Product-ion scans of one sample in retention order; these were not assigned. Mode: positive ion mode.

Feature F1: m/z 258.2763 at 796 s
# mz	intensity
82.073	25
96.930	28
111.083	31
119.896	28
121.098	27
124.000	24
124.988	26
130.831	20
130.904	26
135.918	29
140.916	96
141.034	29
142.912	23
151.910	30
153.953	34
154.819	26
154.921	22
154.950	20
156.886	28
158.925	100
160.954	21
162.067	24
162.921	23
166.917	25
178.985	26
185.861	26
192.870	24
195.077	22
206.951	26
209.936	28
210.956	22
214.920	21
218.919	27
219.090	20
234.958	30
236.887	28

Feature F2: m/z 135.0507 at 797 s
# mz	intensity
65.814	26
74.154	32
106.068	28
120.082	32
121.087	100

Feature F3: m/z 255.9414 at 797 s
# mz	intensity
94.888	12
96.925	13
100.958	23
108.087	20
112.924	18
114.957	32
126.999	16
128.906	14
130.905	14
130.935	17
133.912	15
140.917	58
158.926	100
160.919	14
160.957	18
162.917	15
164.004	18
176.939	14
177.018	15
178.975	13
186.918	19
188.867	15
194.900	17
194.931	12
203.067	18
206.045	11
207.880	18
212.831	14
214.918	9
217.097	12
219.087	19
226.036	14
232.931	11
239.133	15
250.937	12
251.127	12

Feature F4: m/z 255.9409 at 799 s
# mz	intensity
98.971	24
109.107	52
112.919	31
121.956	26
124.004	20
124.942	7
130.934	36
132.951	24
133.877	26
136.116	31
137.093	16
140.913	76
142.102	53
143.001	20
143.971	29
146.094	9
147.095	28
155.037	34
157.036	28
158.927	100
160.926	17
163.014	43
168.092	26
170.948	31
176.936	48
181.101	35
182.989	33
183.905	23
194.247	9
195.882	21
199.141	20
207.112	39
227.904	25
246.927	31
248.089	23
251.095	25

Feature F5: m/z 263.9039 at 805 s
# mz	intensity
96.996	38
121.096	33
124.005	52
129.038	96
131.067	65
136.942	55
144.899	58
154.996	45
160.001	65
162.935	41
163.037	46
164.930	65
172.992	51
173.999	100
176.981	49
180.943	58
182.841	52
183.078	39
194.908	78
198.956	46
199.067	70
202.920	77
208.007	23
209.093	14
212.985	19
214.919	62
217.940	49
223.911	81
224.957	54
226.803	38
227.883	55
235.873	43
236.913	45
238.008	42
246.925	62
247.050	7

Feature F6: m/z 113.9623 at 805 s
# mz	intensity
103.956	94
108.958	100

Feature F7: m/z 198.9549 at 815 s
# mz	intensity
96.901	27
110.943	37
115.958	45
117.930	36
120.955	29
122.949	25
128.951	24
132.907	30
133.854	33
134.939	29
138.956	100
140.939	25
140.961	23
141.957	28
154.931	26
156.968	33
157.963	32
158.966	79
163.978	28
167.007	35
174.974	26
175.986	64
176.901	17
176.978	31
178.940	32
186.930	23

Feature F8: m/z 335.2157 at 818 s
# mz	intensity
139.011	50
158.903	36
172.942	42
205.080	42
215.859	43
219.946	48
223.982	43
224.125	100
224.870	56
225.123	37
231.912	22
232.106	33
232.862	39
232.929	67
233.902	63
235.937	52
243.030	34
243.912	47
246.899	34
258.898	37
261.872	23
265.116	26
268.922	37
285.920	41
294.916	29
295.898	54
328.762	38

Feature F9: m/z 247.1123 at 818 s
# mz	intensity
86.936	25
105.071	23
135.051	100
135.117	4
140.015	20
149.923	19
156.974	16
157.119	22
158.988	16
167.922	38
177.901	19
177.922	22
178.914	17
185.924	21
192.877	17
224.936	21
232.841	20

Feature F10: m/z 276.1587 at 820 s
# mz	intensity
117.065	30
120.956	38
135.052	33
136.935	22
140.913	20
149.020	24
158.925	26
162.940	32
165.902	31
167.917	38
168.924	13
172.937	23
178.907	37
183.911	24
193.903	11
198.934	76
199.931	35
200.914	22
202.891	29
206.931	30
212.936	28
213.922	30
214.898	24
216.941	100
219.129	34
219.940	7
225.892	28
234.952	68
241.837	26
252.915	33
256.186	23
257.964	7
258.901	19
264.931	21

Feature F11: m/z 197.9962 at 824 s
# mz	intensity
106.992	19
112.924	21
116.932	24
116.975	20
117.935	18
118.036	26
119.927	28
120.951	41
122.951	46
130.971	22
131.994	21
133.979	19
134.939	21
136.923	17
137.049	24
138.898	22
138.957	64
139.949	18
140.958	41
142.017	16
145.093	19
148.947	19
153.927	18
153.962	18
156.960	91
157.958	21
158.969	22
159.969	23
160.110	18
160.909	15
168.999	24
170.964	21
172.989	33
174.895	24
174.971	100
176.981	20

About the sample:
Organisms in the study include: Acropora, Porites
Acquired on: maXis
Sample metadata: method: maXis qTOF positive mode; extract: 70% methanol; material: coral or algae tissue disc; setting: Flint island; transect sample: C
Title: Southern Line Islands Coral Interactions metabolome
Repository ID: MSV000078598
